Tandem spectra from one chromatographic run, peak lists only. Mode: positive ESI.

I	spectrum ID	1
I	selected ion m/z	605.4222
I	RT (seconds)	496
             m/z  intensidade [%]
        123.0805                3
        124.1196                2
        180.0919                3
        224.2100                2
        250.0805                3
        266.2589                4
        277.9023                3
        293.1421                2
        296.2032                3
        297.2442                2
        301.1497                3
        301.2018                4
        305.2403                3
        307.2170                2
        309.1936                2
        309.2414                3
        309.2801                7
        311.2640                4
        319.2306                3
        321.2403               10
        323.2526               10
        327.2403                2
        329.2513                3
        331.1904                4
        333.1687                4
        334.1689                3
        337.1115                8
        339.2187                3
        341.2581                3
        371.2110                2
        377.3214                3
        385.2524                2
        524.2487                3
        597.3754                3
        603.3718                3
        605.4223              100

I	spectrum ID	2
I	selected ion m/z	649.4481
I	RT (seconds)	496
             m/z  intensidade [%]
        184.0771                7
        271.1926                5
        323.2559               10
        333.1673                6
        337.1026               41
        337.2037                5
        338.1096                7
        341.2680                6
        343.2231                6
        347.2573                8
        349.1692                7
        349.2384               11
        350.3062                5
        357.2362                7
        363.2524                5
        365.1322               17
        365.2772                8
        367.1442                5
        375.2382                8
        379.2322                7
        379.2882                7
        401.2329                6
        522.4016                7
        530.3134                7
        537.6065                8
        546.8453                7
        618.6725                7
        647.4811                7
        649.4462              100

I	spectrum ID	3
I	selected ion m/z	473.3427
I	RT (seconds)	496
             m/z  intensidade [%]
         91.0547                7
        131.0877                6
        139.9181                8
        181.1557                8
        204.1509                7
        223.2070               13
        241.1968                6
        245.1849               14
        246.1937                6
        249.1836                9
        251.0435                7
        251.2009                9
        254.2495               10
        263.1956                5
        286.3030                7
        451.2245                5
        473.3444              100

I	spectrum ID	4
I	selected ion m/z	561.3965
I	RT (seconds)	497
             m/z  intensidade [%]
        210.1862                5
        270.2800                5
        277.1734                8
        277.2131               12
        283.2742                6
        291.2419                6
        295.2794                5
        301.1403                9
        309.2020                6
        313.1989                6
        321.2376                8
        323.2552                7
        329.2440                8
        337.1071                7
        337.2230                7
        338.0995                6
        339.2345                5
        341.2076                9
        383.7888                9
        431.2405                6
        446.7981                8
        543.3807                6
        561.3951              100

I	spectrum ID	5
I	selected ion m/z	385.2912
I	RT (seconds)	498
             m/z  intensidade [%]
        149.0222               11
        158.0580                9
        181.0503               18
        199.0770                6
        223.1401                8
        255.1061                9
        257.1693                7
        270.2744                7
        279.1237                8
        315.1865                8
        337.1762                8
        338.2159                7
        371.2148                6
        383.2140               14
        385.2927              100

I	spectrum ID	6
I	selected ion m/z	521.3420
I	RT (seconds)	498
             m/z  intensidade [%]
        179.1404                5
        184.0771                8
        200.1081                5
        218.9827                5
        223.2073               30
        237.1917                5
        237.2295                5
        239.2015                4
        243.1196                4
        245.1578                6
        245.1890                5
        281.1838                4
        288.2156                5
        292.2631                5
        294.9723                5
        295.2000                4
        295.2559                6
        297.2391              100
        298.2432               21
        298.2914                5
        299.1584                6
        299.2054                5
        299.2451                6
        301.1413               34
        301.2155                9
        303.1977                5
        305.1329                6
        318.2197                5
        387.2462                6
        480.4898                5
        506.6625                6
        518.3732               22
        519.3773               12
        521.3419               45

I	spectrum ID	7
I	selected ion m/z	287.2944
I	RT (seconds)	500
             m/z  intensidade [%]
         97.0998                7
        109.8949                4
        111.1150               10
        125.1321                5
        245.0552                5
        245.1883              100
        246.1922               20
        247.1889                7
        249.2585                5
        259.1628                4
        263.1978               21
        267.1377                4
        267.2664                7
        275.1786                4
        277.2067                7
        277.7103                4

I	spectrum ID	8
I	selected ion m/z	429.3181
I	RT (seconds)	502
             m/z  intensidade [%]
         95.0844                2
        109.0996                2
        125.0979                2
        137.0927                2
        153.1286                4
        155.0108                2
        157.0840                4
        167.1473                2
        170.1469                3
        193.1197                2
        196.1461                3
        209.0729                2
        209.1528                3
        209.1899               17
        210.1917                6
        220.0649                2
        223.2062               35
        223.9962                2
        224.2090                5
        233.1128                2
        238.0567                3
        263.1972                4
        272.1300                3
        324.1950                2
        339.1613                3
        339.2162                3
        385.3831                3
        388.2400                2
        400.9311                3
        427.2405                2
        429.3182              100

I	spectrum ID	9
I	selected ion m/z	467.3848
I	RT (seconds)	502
             m/z  intensidade [%]
        223.2038                4
        239.2057                4
        244.1773                5
        245.1875              100
        246.1910               15
        247.2051                7
        263.1944               20
        264.2046                7
        270.2796                4
        465.3048                5

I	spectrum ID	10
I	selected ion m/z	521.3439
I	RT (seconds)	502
             m/z  intensidade [%]
        138.0912                6
        143.0760                6
        173.1318                5
        202.1096                6
        209.1897                5
        215.0894                6
        222.9861                6
        223.0710                4
        223.2035               15
        235.2011                4
        239.1981               17
        249.8284                6
        251.2013                5
        253.2105                7
        256.2599                6
        267.2658                6
        287.2017                5
        297.1749               10
        297.2399               89
        298.2422               20
        299.1122                5
        299.1965                9
        299.2504               13
        300.2102                5
        301.1390               33
        301.1755                5
        303.2316                5
        309.2097                5
        310.1941                6
        366.7107                6
        378.2930                5
        518.3675               10
        519.2104                5
        519.3243                9
        519.8431                6
        521.3426              100

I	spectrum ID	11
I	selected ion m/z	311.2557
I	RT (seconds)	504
             m/z  intensidade [%]
         95.0871                4
        105.0698                4
        153.0558                4
        165.1489                6
        175.1537                5
        181.1529                5
        191.1069                4
        193.0091                4
        207.2109                8
        209.1138               25
        210.1398                5
        223.2080                6
        224.2052                5
        237.1110               41
        238.1141                5
        255.1208               22
        256.1218                9
        266.1776                5
        290.1245                6
        291.2697                4
        299.7098                4
        309.2038                8
        309.2360               11
        309.2775               17
        311.2550              100

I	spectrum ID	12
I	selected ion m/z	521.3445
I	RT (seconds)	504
             m/z  intensidade [%]
        215.1439                5
        297.2394              100
        298.2425               30
        301.1349                5
        303.2251                6
        311.2480                4
        519.3373                9
        521.3416               41

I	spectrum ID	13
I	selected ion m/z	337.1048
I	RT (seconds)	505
             m/z  intensidade [%]
        133.0798                6
        151.0984                6
        167.0923                7
        187.1480                6
        213.1679                8
        221.1575                6
        253.0892                6
        254.1317                8
        268.1717                8
        271.2016                6
        289.1706                7
        296.2470                6
        299.1436                7
        317.2578                6
        318.2985                6
        319.2833                8
        320.2953               11
        321.3104                8
        335.1660                7
        335.2237               12
        335.2567               10
        335.3094                6
        337.1049              100

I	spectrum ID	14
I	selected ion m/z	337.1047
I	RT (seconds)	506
             m/z  intensidade [%]
        107.0694                7
        161.1017                6
        165.1607                6
        185.1281                7
        239.2000                7
        275.2644                5
        278.1431                5
        305.7392               11
        315.1898                8
        317.1765                4
        317.2857               10
        319.2843               10
        325.1895                7
        335.1304                7
        335.1775               10
        335.2082               16
        337.1059              100

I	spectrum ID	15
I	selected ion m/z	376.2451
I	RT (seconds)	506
             m/z  intensidade [%]
        119.0816               10
        140.0686                9
        149.0560                5
        223.2058                6
        265.1874                8
        277.1415               10
        313.1674                6
        313.2615                9
        331.1520                8
        333.1476                6
        355.2076                5
        361.3058                5
        373.3159                6
        374.3314                7
        376.2448              100

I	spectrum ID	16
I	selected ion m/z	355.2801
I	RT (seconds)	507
             m/z  intensidade [%]
        134.0956               10
        136.1101                7
        149.1288                5
        159.1153                9
        182.1170               20
        217.0620                8
        240.2001                7
        290.2265                8
        295.1469                5
        300.2695                8
        313.2933                8
        314.2914                9
        315.2181                7
        321.2312                6
        327.1862                6
        329.1953                7
        331.3029               17
        332.3047               11
        349.3116               12
        353.1501                6
        353.1844                6
        353.2637                8
        355.2811              100

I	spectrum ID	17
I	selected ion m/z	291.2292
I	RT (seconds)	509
             m/z  intensidade [%]
         99.0475               35
        107.0712               33
        109.0959               31
        113.1334               30
        123.1152               41
        124.0736               35
        126.0914              100
        135.0802               36
        136.1118               27
        158.1106               42
        163.1542               40
        165.0877               29
        189.1286               31
        191.1727               27
        198.1153               40
        239.2156               41
        247.2116               25
        253.2025               25
        270.7204               25
        276.2701               48
        289.1691               46
        289.2165               70
        289.2620               77
        291.2283               52

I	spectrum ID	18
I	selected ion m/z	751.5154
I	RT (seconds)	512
             m/z  intensidade [%]
         61.9658                9
        184.0745               43
        311.2600               10
        337.1049               11
        355.2812                8
        360.2321                8
        455.4409                8
        462.2856               12
        463.2927                6
        465.2551                8
        467.2563                6
        530.3942                6
        748.5668                7
        751.5178              100

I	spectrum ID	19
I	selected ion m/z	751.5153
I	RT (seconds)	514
             m/z  intensidade [%]
        184.0746                9
        297.1831                5
        311.2575                4
        337.1053                4
        397.2785                4
        407.2367                6
        423.2867                4
        449.2310                3
        461.2845                4
        463.2870                6
        465.3077                5
        467.2417                6
        567.4670                5
        583.8429                5
        688.3854                4
        751.5182              100

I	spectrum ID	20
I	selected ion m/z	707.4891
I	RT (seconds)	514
             m/z  intensidade [%]
        123.1184                3
        184.0717                8
        223.2026                5
        311.2612                5
        312.2629                5
        317.2571                3
        321.2498                3
        337.1045                3
        344.3484                3
        353.2005                5
        361.2405                5
        365.3040                6
        389.2507                4
        397.2237                5
        397.2701                7
        401.2531                4
        415.2289                3
        421.2262                3
        421.2627                3
        423.2838               17
        425.2675                6
        431.3080                4
        482.2899                5
        489.2381                4
        590.5223                5
        703.5130                3
        707.4896              100

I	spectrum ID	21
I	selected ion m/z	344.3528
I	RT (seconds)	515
             m/z  intensidade [%]
        105.0325                5
        140.0287                5
        163.0774                4
        291.1727                6
        329.1973                4
        342.2333                4
        342.3394                5
        344.3531              100

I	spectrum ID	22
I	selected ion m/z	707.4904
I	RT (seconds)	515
             m/z  intensidade [%]
        184.0746               16
        251.0753                5
        311.2571                9
        321.1407                4
        337.0931                6
        344.3409                7
        355.2823               12
        413.2275                5
        418.2549                9
        419.3126                4
        423.2826               13
        424.2903                6
        445.2507                3
        644.2187                6
        703.5244                4
        707.4901              100

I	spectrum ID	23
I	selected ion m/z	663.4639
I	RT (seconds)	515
             m/z  intensidade [%]
        223.2144                4
        282.2858                5
        311.2560               11
        312.2583                5
        319.2600                5
        333.1741                4
        337.1016                5
        337.1403                3
        355.2787                5
        365.1284                3
        369.2408                3
        375.2858                3
        377.2264                4
        381.2605                5
        385.2610                3
        388.2430                3
        401.2656                4
        424.8080                5
        661.3884                3
        663.4654              100

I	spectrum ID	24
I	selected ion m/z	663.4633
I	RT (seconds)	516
             m/z  intensidade [%]
        184.0751                5
        239.1988                3
        291.2134                4
        311.2591               16
        312.2684                3
        337.1038                6
        344.3655                3
        361.1832                3
        377.2189                2
        387.2085                3
        388.2447                5
        400.2195                4
        443.2337                3
        515.8358                4
        531.7983                4
        585.4103                4
        663.4653              100

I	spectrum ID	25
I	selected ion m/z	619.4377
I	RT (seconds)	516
             m/z  intensidade [%]
        241.0107                4
        302.2084                4
        307.2565                6
        311.2536               27
        312.2611                7
        331.2589                7
        333.1709               10
        333.2813                3
        334.1790                4
        335.1797                6
        335.2534                3
        336.0669                5
        337.0984                5
        338.1073                6
        341.2677                5
        345.2409                8
        363.2920                8
        383.3234                4
        397.2761                9
        617.3870                5
        619.4393              100

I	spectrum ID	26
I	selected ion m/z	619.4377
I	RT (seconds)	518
             m/z  intensidade [%]
        119.0821                2
        184.0748                3
        205.0672                2
        239.0165                2
        261.1550                2
        270.1277                2
        289.1506                3
        311.2566               23
        312.2624                5
        313.2150                2
        317.2471                2
        319.2528                2
        326.2089                2
        329.2393                2
        331.1650                2
        331.2632                2
        333.1696               10
        333.2756                2
        335.1841                2
        335.2131                2
        335.2977                2
        337.1035                4
        339.1112                4
        339.1844                3
        341.2682                2
        344.3517                3
        349.2723                3
        360.2285                3
        364.2483                3
        365.1313                4
        369.2801                2
        383.3281                2
        388.2297                2
        397.2715                5
        460.1602                3
        619.4393              100

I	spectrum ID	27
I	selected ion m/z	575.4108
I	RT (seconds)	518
             m/z  intensidade [%]
        138.0590                6
        233.0774                5
        267.3134                6
        269.2807                4
        289.2788                4
        291.2073                5
        297.1456                6
        297.2387               14
        301.1376                8
        302.2128                6
        311.2538               21
        312.2640                9
        321.2334                4
        323.2571                4
        333.1713                9
        334.2509                4
        337.1067                5
        364.2289                5
        365.1360                6
        377.1867                7
        429.8035                6
        443.1698                6
        464.3334                7
        466.3197                6
        551.1097                6
        575.4131              100

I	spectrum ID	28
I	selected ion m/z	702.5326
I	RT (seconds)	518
             m/z  intensidade [%]
        111.1368               20
        125.0604               18
        133.0844               23
        152.0677               23
        184.0758               52
        199.1188               13
        258.0532               18
        263.2450               18
        311.2591               37
        333.2114               18
        337.1031               13
        338.1085               21
        344.3640               15
        349.1579               15
        363.2839               15
        365.1339               14
        386.3338               18
        388.2464               33
        389.2504               13
        395.2733               20
        397.2678               24
        413.2328               18
        413.2746               18
        415.2398               19
        417.2023               19
        417.2578               15
        423.2841               26
        429.2594               23
        444.2339               20
        445.2676               19
        461.2572               19
        485.2663               14
        525.2471               20
        685.5117               26
        699.5521               14
        702.5367              100

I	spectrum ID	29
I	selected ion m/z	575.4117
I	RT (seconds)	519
             m/z  intensidade [%]
        107.0757                4
        163.1135                3
        232.0569                3
        246.1946                3
        295.2697                4
        297.2395                4
        302.2099                3
        311.2574               10
        312.2592                5
        333.1729                3
        334.1829                3
        337.1107                5
        339.2079                5
        365.1459                3
        555.4448                3
        575.4122              100

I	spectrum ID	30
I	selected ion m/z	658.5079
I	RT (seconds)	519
             m/z  intensidade [%]
        184.0744               16
        217.1678               19
        235.2117               14
        237.2247               46
        297.2448               24
        309.1964               14
        311.2533               41
        316.1902               19
        335.2364               20
        337.1024               18
        344.3488               23
        345.3553               28
        355.2801               26
        365.1353               36
        367.2213               18
        371.2689               14
        373.2314               27
        377.3156               17
        388.2485               37
        395.2833               17
        413.2670               26
        423.2386               12
        423.2891               34
        457.2081               22
        495.3472               19
        545.4142               20
        641.4871               34
        642.4930               15
        658.5064              100

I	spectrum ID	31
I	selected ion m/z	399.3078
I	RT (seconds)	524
             m/z  intensidade [%]
         98.9802                8
        184.0759               10
        188.9324                5
        192.9428                6
        202.1231                8
        222.2321                7
        235.1714                5
        237.2316                6
        278.1811                7
        282.2277                6
        299.2974                5
        299.6878                6
        314.1213                6
        397.2408                9
        397.3030                6
        399.3075              100

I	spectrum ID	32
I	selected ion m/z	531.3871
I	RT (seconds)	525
             m/z  intensidade [%]
        121.1000                1
        183.1448                1
        187.1389                2
        195.0925                1
        222.0513                1
        235.2045                1
        237.2457                1
        251.0470                1
        297.2429                1
        307.2557                2
        311.1831                1
        311.2564               13
        312.2579                2
        313.2621                1
        327.1079                1
        333.1715                1
        369.2039                1
        385.1970                2
        409.1173                1
        416.1021                1
        528.6181                1
        531.3856              100

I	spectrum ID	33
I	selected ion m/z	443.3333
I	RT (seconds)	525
             m/z  intensidade [%]
        111.1200                4
        124.0837                4
        179.1793                3
        183.1180                3
        191.0799                4
        207.1064                3
        209.1977                3
        220.9792                3
        223.2119                4
        235.1307                3
        237.2204                5
        288.2145                4
        332.2065                4
        385.1540                5
        385.2103                3
        422.3228                3
        423.2848                3
        423.3208                3
        424.3781                4
        427.2492                3
        441.2680                3
        441.3173                3
        443.3350              100

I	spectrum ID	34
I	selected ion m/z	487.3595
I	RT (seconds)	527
             m/z  intensidade [%]
        144.0809                3
        182.0911                4
        205.0799                2
        222.0018                3
        223.9863                3
        237.2189                4
        241.2190                3
        245.0772                2
        248.1312                3
        253.2176                3
        257.1144                3
        267.2240                2
        275.1956                4
        277.2159                4
        321.8165                3
        458.2418                3
        470.2376                3
        472.2382                3
        473.2462                4
        475.2657                2
        485.1138               15
        485.3153                2
        485.3665                3
        487.3593              100

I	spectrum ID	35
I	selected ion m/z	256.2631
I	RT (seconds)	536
             m/z  intensidade [%]
        144.1357                5
        173.1311                6
        194.1351                8
        209.1147                6
        211.0502                5
        219.2155                6
        221.1097                7
        223.1655                7
        233.1638                7
        245.1422                8
        253.2206                6
        254.2201                9
        256.2631              100

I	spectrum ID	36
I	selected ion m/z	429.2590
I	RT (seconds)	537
             m/z  intensidade [%]
         82.8742                6
        155.0049                7
        157.0943                6
        176.0817                6
        189.0163                8
        193.0808                9
        223.2016                7
        301.1443                9
        315.1175               10
        406.7149                7
        412.2162                5
        427.2457              100
        429.2571               46

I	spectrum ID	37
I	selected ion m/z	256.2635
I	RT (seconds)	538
             m/z  intensidade [%]
        123.1196                8
        191.9740                5
        203.1010                7
        219.2119                8
        237.2197                9
        239.1718                4
        254.2220                4
        256.2644              100

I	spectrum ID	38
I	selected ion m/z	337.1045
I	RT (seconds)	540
             m/z  intensidade [%]
        109.1040                7
        136.1144               15
        137.1000                7
        150.0972                6
        152.1126                5
        164.1972                7
        177.1680                6
        195.0885               19
        207.0052                6
        224.1293               51
        225.1307               12
        237.2256                5
        243.2092                7
        278.0946                7
        279.2282                4
        293.1727                8
        301.2972                5
        305.7463                6
        318.2409                7
        319.2670                8
        321.3179                5
        334.1799                5
        334.2787                7
        335.1167               10
        335.1844               13
        335.2914                7
        337.1059              100

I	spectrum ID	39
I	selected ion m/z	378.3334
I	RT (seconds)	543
             m/z  intensidade [%]
        237.2229                6
        292.9776                8
        335.1889                8
        339.2354               10
        355.1587               15
        371.2101                6
        376.2116                5
        376.2826               11
        376.3228                5
        378.3351              100

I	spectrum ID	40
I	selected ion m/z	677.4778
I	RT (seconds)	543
             m/z  intensidade [%]
        151.0759                8
        184.0737                8
        237.2206                6
        319.2458                8
        333.1624                6
        337.1084                6
        353.2642                7
        378.3307                7
        420.7112                7
        462.2338                8
        659.2725                8
        674.5414                9
        677.4813              100

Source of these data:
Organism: Tunicata
Mass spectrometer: Bruker Maxis qTOF
Preparation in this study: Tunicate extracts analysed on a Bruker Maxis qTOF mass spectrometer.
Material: tunicate extract
Method: Bruker Maxis qTOF
Setting: South Africa marine collection
Study: South African Tunicate Collection
